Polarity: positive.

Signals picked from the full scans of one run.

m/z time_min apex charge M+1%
335.281 12.13 3.5e1 - -
117.964 12.14 1.0e1 - -
358.274 12.14 9.0e0 - -
522.350 12.15 2.0e1 - -
438.412 12.15 6.0e0 - -
283.206 12.15 5.3e0 - -
101.006 12.15 5.1e0 - -
169.977 12.16 1.3e1 - -
213.888 12.16 5.1e0 - -
412.341 12.16 3.0e0 - -
102.125 12.17 7.5e0 - -
130.007 12.17 7.1e0 - -
445.320 12.18 2.0e1 - -
223.987 12.18 1.5e1 - -
542.448 12.18 8.1e0 - -
101.508 12.18 7.1e0 - -
110.515 12.18 7.1e0 - -
493.308 12.18 3.0e0 - -
486.380 12.18 3.0e0 - -
482.420 12.18 2.0e0 - -
130.969 12.19 1.7e1 - -
158.003 12.19 1.3e1 - -
367.323 12.19 6.1e0 - -
147.940 12.19 2.0e0 - -
366.327 12.19 3.3e1 - -
241.886 12.19 3.0e1 - -
137.966 12.19 1.0e1 - -
442.361 12.19 3.0e0 - -
113.016 12.20 1.8e1 - -
128.955 12.21 2.7e1 - -
498.405 12.21 1.8e1 - -
111.979 12.21 1.0e1 - -
411.346 12.21 8.1e0 - -
178.989 12.21 7.1e0 - -
396.335 12.22 2.1e1 - -
153.991 12.22 6.1e0 - -
102.506 12.22 5.1e0 - -
171.148 12.22 3.0e0 - -
454.377 12.23 2.6e1 - -
115.966 12.23 2.4e1 - -
130.964 12.23 2.0e1 - -
268.902 12.23 2.0e0 - -
236.949 12.23 2.0e0 - -
424.367 12.24 2.0e1 - -
579.302 12.24 9.1e0 - -
454.291 12.25 2.6e1 - -
459.325 12.25 8.1e0 - -
416.294 12.25 5.1e0 - -
200.992 12.25 3.0e0 - -
138.981 12.26 1.4e1 - -
144.992 12.26 1.0e1 - -
101.011 12.26 9.1e0 - -
126.970 12.26 8.1e0 - -
110.520 12.26 5.1e0 - -
101.075 12.27 1.1e1 - -
145.958 12.29 2.0e1 - -
125.968 12.29 1.4e1 - -
163.990 12.29 6.1e0 - -
215.879 12.29 4.1e0 - -
236.943 12.29 3.9e0 - -
100.013 12.30 1.6e1 - -
153.964 12.30 1.1e1 - -
156.994 12.30 9.3e0 - -
171.996 12.30 7.1e0 - -
117.964 12.30 1.4e1 - -
354.932 12.30 6.1e0 - -
185.982 12.31 6.4e0 - -
102.003 12.31 3.0e0 - -
112.517 12.32 2.1e1 - -
128.951 12.34 2.1e1 - -
142.954 12.34 3.0e0 - -
109.526 12.34 3.0e0 - -
245.887 12.35 1.2e1 - -
101.009 12.35 8.9e0 - -
101.069 12.35 1.1e1 - -
138.970 12.36 1.1e1 - -
101.505 12.36 7.1e0 - -
111.420 12.36 6.1e0 - -
112.708 12.36 5.1e0 - -
169.976 12.37 8.1e0 - -
193.996 12.37 2.0e0 - -
223.994 12.38 1.9e1 - -
137.990 12.38 4.9e0 - -
105.967 12.39 3.0e0 - -
110.959 12.40 3.0e0 - -
165.989 12.41 1.8e1 - -
459.334 12.41 5.1e0 - -
140.998 12.41 3.0e1 - -
112.520 12.41 2.3e1 - -
145.955 12.41 2.1e1 - -
306.909 12.41 5.1e0 - -
223.983 12.42 2.2e1 - -
556.445 12.42 1.4e1 - -
140.948 12.42 9.4e0 - -
130.005 12.42 6.1e0 - -
143.958 12.43 3.6e1 - -
126.972 12.43 6.1e0 - -
241.889 12.44 2.5e1 - -
130.966 12.44 1.4e1 - -
112.408 12.44 3.0e0 - -
115.965 12.45 2.6e1 - -
103.959 12.45 3.0e0 - -
108.020 12.46 6.1e0 - -
289.911 12.46 3.0e0 - -
125.970 12.47 6.1e0 - -
149.023 12.48 2.4e1 - -
100.954 12.48 5.1e0 - -
146.977 12.49 7.1e0 - -
113.015 12.50 2.4e1 - -
101.072 12.50 1.3e1 - -
180.972 12.50 3.0e0 - -
140.467 12.50 3.0e0 - -
145.959 12.51 1.8e1 - -
103.951 12.51 4.1e0 - -
130.969 12.52 1.6e1 - -
109.521 12.52 6.1e0 - -
205.080 12.52 5.2e0 - -
115.961 12.52 2.1e1 - -
111.975 12.52 1.0e1 - -
185.993 12.52 6.1e0 - -
182.970 12.53 3.6e1 - -
143.963 12.54 3.8e1 - -
556.457 12.54 1.2e1 - -
124.956 12.54 1.1e1 - -
415.298 12.54 4.1e0 - -
772.014 12.54 2.0e0 - -
473.334 12.56 2.1e1 - -
394.343 12.56 3.0e0 - -
201.966 12.56 3.0e0 - -
243.881 12.57 2.3e1 - -
101.014 12.57 8.9e0 - -
109.022 12.57 3.0e0 - -
522.356 12.57 2.1e1 - -
156.988 12.57 1.4e1 - -
480.317 12.57 3.0e0 - -
113.518 12.58 5.1e0 - -
113.113 12.58 4.8e0 - -
154.994 12.59 1.3e1 - -
110.518 12.59 8.1e0 - -
139.469 12.59 2.0e0 - -
141.957 12.60 3.7e1 - -
102.129 12.60 8.1e0 - -
495.395 12.60 6.1e0 - -
155.968 12.60 4.1e0 - -
204.975 12.60 4.1e0 - -
223.987 12.61 2.5e1 1 20
113.018 12.61 2.4e1 - -
154.964 12.61 1.6e1 - -
101.069 12.61 1.2e1 - -
137.971 12.61 1.2e1 - -
153.958 12.61 1.0e1 - -
128.040 12.61 3.0e0 - -
140.464 12.61 3.0e0 - -
102.125 12.62 3.0e0 - -
108.013 12.62 2.0e0 - -
142.962 12.63 8.5e0 - -
174.961 12.63 3.0e0 - -
108.524 12.63 3.0e0 - -
112.515 12.63 2.1e1 - -
124.959 12.63 8.1e0 - -
100.014 12.64 2.0e1 - -
169.983 12.64 1.0e1 - -
126.975 12.64 7.1e0 - -
112.087 12.65 7.1e0 - -
101.963 12.65 3.0e0 - -
248.880 12.65 2.0e0 - -
151.984 12.66 5.1e0 - -
110.019 12.67 3.8e1 - -
342.869 12.67 3.0e0 - -
338.275 12.68 8.1e0 - -
114.970 12.68 5.1e0 - -
111.575 12.68 4.1e0 - -
143.958 12.68 3.2e1 - -
284.911 12.68 2.0e1 - -
482.434 12.68 4.1e0 - -
468.397 12.70 1.9e1 - -
258.884 12.70 7.1e0 - -
115.966 12.71 3.7e1 - -
159.974 12.71 1.1e1 - -
102.032 12.71 8.1e0 - -
101.968 12.71 7.1e0 - -
105.960 12.71 4.1e0 - -
170.109 12.71 2.0e0 - -
101.506 12.72 1.1e1 - -
109.516 12.73 7.1e0 - -
169.981 12.73 6.1e0 - -
429.325 12.73 2.5e1 - -
158.007 12.73 1.4e1 - -
102.128 12.73 6.1e0 - -
112.520 12.74 2.2e1 - -
102.514 12.74 6.1e0 - -
272.889 12.74 5.1e0 - -
112.517 12.75 2.7e1 - -
407.335 12.75 9.3e0 - -
271.893 12.75 3.0e0 - -
113.965 12.76 3.7e1 - -
165.991 12.76 3.2e1 - -
108.019 12.76 5.1e0 - -
103.957 12.76 4.1e0 - -
111.479 12.76 2.0e0 - -
